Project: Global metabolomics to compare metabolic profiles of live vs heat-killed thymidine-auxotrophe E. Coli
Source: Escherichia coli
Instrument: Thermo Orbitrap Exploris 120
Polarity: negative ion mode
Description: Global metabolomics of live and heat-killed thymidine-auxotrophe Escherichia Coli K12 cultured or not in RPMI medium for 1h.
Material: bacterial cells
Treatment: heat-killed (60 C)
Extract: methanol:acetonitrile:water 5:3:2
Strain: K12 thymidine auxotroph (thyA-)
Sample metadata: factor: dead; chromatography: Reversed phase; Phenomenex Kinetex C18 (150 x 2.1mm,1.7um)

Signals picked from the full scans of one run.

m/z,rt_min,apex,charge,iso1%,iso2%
615.359,3.18,1.0e5,-,-,-
275.059,3.18,9.5e4,-,-,-
480.120,3.18,8.2e4,-,-,-
83.025,3.19,5.8e5,-,-,-
355.029,3.19,1.1e5,-,-,-
701.539,3.19,9.7e4,-,-,-
162.866,3.19,8.9e4,-,-,-
306.201,3.19,8.4e4,-,-,-
415.292,3.19,1.3e5,-,-,-
348.093,3.19,1.0e5,-,-,-
395.239,3.19,9.1e4,-,-,-
719.487,3.19,8.1e4,-,-,-
661.359,3.19,6.1e4,-,-,-
762.537,3.20,3.6e5,1,31,-
648.308,3.20,3.2e5,-,-,-
705.580,3.20,2.4e5,-,-,-
645.131,3.20,2.1e5,-,-,-
482.334,3.20,1.9e5,-,-,-
197.077,3.20,1.1e5,-,-,-
199.007,3.20,1.0e5,-,-,-
136.026,3.20,9.1e4,-,-,-
218.941,3.20,8.7e4,-,-,-
173.045,3.20,8.6e4,-,-,-
119.024,3.20,7.9e4,-,-,-
91.317,3.20,2.8e5,-,-,-
677.588,3.20,2.4e5,-,-,-
650.305,3.20,2.0e5,-,-,-
827.566,3.20,1.4e5,-,-,-
74.027,3.20,1.2e5,-,-,-
797.556,3.20,1.2e5,-,-,-
169.388,3.20,1.1e5,-,-,-
135.902,3.20,1.1e5,-,-,-
240.077,3.20,1.1e5,-,-,-
718.530,3.20,1.1e5,-,-,-
185.075,3.20,9.6e4,-,-,-
329.288,3.20,9.2e4,-,-,-
690.283,3.21,1.4e5,-,-,-
604.355,3.21,1.1e5,-,-,-
769.670,3.21,8.7e4,-,-,-
592.337,3.21,8.5e4,-,-,-
793.578,3.21,7.9e4,-,-,-
492.192,3.21,6.3e4,-,-,-
688.564,3.21,8.5e4,-,-,-
175.080,3.21,7.4e4,-,-,-
72.943,3.22,1.6e5,-,-,-
457.275,3.22,1.0e5,-,-,-
299.044,3.22,9.8e4,-,-,-
787.550,3.22,1.6e5,1,69,-
168.989,3.22,8.7e4,-,-,-
519.258,3.22,7.6e4,-,-,-
685.554,3.22,7.5e4,-,-,-
365.253,3.23,5.9e5,-,-,-
821.647,3.23,4.2e5,-,-,-
481.115,3.23,1.9e5,-,-,-
725.585,3.23,1.3e5,-,-,-
753.590,3.23,9.6e4,-,-,-
828.569,3.23,7.1e4,-,-,-
134.897,3.23,1.7e5,-,-,-
501.248,3.23,1.3e5,-,-,-
829.565,3.23,8.1e4,-,-,-
695.587,3.23,4.7e5,-,-,-
501.229,3.23,1.2e5,-,-,-
136.026,3.23,7.8e4,-,-,-
91.567,3.23,7.2e4,-,-,-
515.362,3.24,1.0e5,-,-,-
702.540,3.24,6.0e4,-,-,-
663.480,3.24,5.6e5,-,-,-
420.153,3.24,3.2e5,-,-,-
720.435,3.24,1.3e5,-,-,-
311.981,3.24,1.2e5,-,-,-
72.993,3.24,1.2e5,-,-,-
696.591,3.25,2.0e5,-,-,-
154.869,3.25,1.4e5,-,-,-
429.244,3.25,9.9e4,-,-,-
306.201,3.25,9.5e4,-,-,-
407.266,3.25,9.0e4,-,-,-
96.020,3.25,7.6e4,-,-,-
725.283,3.25,7.5e4,-,-,-
178.067,3.25,6.6e4,-,-,-
601.355,3.25,4.7e5,-,-,-
693.581,3.25,3.8e5,-,-,-
697.594,3.25,3.7e5,-,-,-
367.246,3.25,3.3e5,-,-,-
766.660,3.25,2.8e5,-,-,-
689.567,3.25,1.5e5,-,-,-
716.586,3.25,1.0e5,-,-,-
169.389,3.25,9.4e4,-,-,-
694.547,3.25,6.4e4,-,-,-
649.303,3.26,3.9e5,-,-,-
732.439,3.26,2.5e5,-,-,-
611.329,3.26,9.9e4,-,-,-
392.317,3.26,8.5e4,-,-,-
419.133,3.26,8.5e4,-,-,-
419.169,3.26,8.4e4,-,-,-
492.193,3.26,8.4e4,-,-,-
315.254,3.26,8.3e4,-,-,-
728.499,3.26,7.8e4,-,-,-
435.164,3.26,2.0e5,-,-,-
596.453,3.26,1.2e5,-,-,-
687.561,3.26,1.1e5,-,-,-
